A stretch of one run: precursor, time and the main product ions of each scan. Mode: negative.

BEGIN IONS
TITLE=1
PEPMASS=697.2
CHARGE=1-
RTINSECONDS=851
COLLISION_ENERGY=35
618.9 2
649.2 2
651.0 100
END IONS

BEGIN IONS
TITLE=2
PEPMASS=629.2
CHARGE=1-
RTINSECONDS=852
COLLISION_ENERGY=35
231.1 2
377.1 2
393.0 6
467.0 4
470.0 3
495.1 5
509.0 6
513.1 46
514.1 100
515.1 20
611.0 20
612.1 5
END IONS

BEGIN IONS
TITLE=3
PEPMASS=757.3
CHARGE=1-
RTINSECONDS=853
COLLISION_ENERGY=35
470.7 3
530.8 100
531.7 6
637.0 3
638.2 2
709.1 4
710.1 8
710.7 17
711.8 5
END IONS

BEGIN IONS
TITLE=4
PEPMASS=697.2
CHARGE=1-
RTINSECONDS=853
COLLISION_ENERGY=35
304.1 2
347.8 7
537.9 2
593.0 6
599.4 7
600.4 3
619.2 3
649.7 5
651.1 100
652.1 2
678.1 2
END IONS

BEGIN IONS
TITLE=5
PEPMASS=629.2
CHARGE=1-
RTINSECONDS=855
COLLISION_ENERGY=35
243.1 2
261.1 3
273.0 2
287.1 2
333.1 3
359.0 3
393.1 8
467.1 3
470.1 4
495.0 5
509.0 6
513.1 49
514.1 100
515.0 18
611.1 21
612.1 5
END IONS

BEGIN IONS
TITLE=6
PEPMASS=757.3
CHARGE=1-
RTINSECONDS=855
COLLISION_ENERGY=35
295.0 3
449.0 2
475.0 6
530.1 8
530.8 100
531.8 9
535.0 4
593.1 3
595.1 4
596.2 3
620.2 2
637.2 7
645.6 4
667.0 4
672.7 4
709.7 11
710.6 37
711.4 5
712.0 5
715.9 3
END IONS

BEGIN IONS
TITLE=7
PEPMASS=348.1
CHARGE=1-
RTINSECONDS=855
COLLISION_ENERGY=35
207.0 97
208.1 5
279.0 3
281.0 2
291.0 22
304.0 100
305.0 7
END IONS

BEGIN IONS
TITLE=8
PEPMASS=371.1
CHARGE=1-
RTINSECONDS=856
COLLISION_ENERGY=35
145.1 2
149.0 7
209.0 100
210.1 12
286.8 10
326.8 4
337.3 2
END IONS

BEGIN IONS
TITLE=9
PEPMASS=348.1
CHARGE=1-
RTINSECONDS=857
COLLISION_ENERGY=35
207.0 100
208.0 4
278.9 3
290.8 26
303.1 4
304.1 97
305.1 9
END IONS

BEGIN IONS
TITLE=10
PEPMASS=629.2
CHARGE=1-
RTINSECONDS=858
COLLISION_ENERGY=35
243.1 3
286.8 4
393.1 7
394.1 4
467.1 5
470.1 5
495.1 7
496.2 2
509.1 5
513.1 46
514.1 100
515.1 20
581.7 3
582.7 3
583.5 2
611.1 16
612.2 5
END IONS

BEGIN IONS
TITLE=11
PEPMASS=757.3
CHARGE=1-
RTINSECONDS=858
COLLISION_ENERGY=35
221.0 6
303.9 13
321.9 5
337.6 5
415.1 9
416.0 6
460.9 7
475.1 17
530.9 100
531.9 15
537.0 21
538.2 8
595.1 10
615.4 5
633.9 5
637.3 10
638.1 10
651.0 6
654.0 6
658.9 5
672.9 7
687.0 6
688.9 5
710.3 15
710.9 31
711.9 10
713.1 4
739.2 4
END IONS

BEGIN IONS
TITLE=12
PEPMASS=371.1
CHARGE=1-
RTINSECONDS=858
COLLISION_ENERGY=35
149.0 9
209.0 100
210.0 10
287.0 12
302.9 3
325.9 2
326.7 2
328.0 2
337.2 2
END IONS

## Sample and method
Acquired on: Thermo Scientific LTQ FT
Accession: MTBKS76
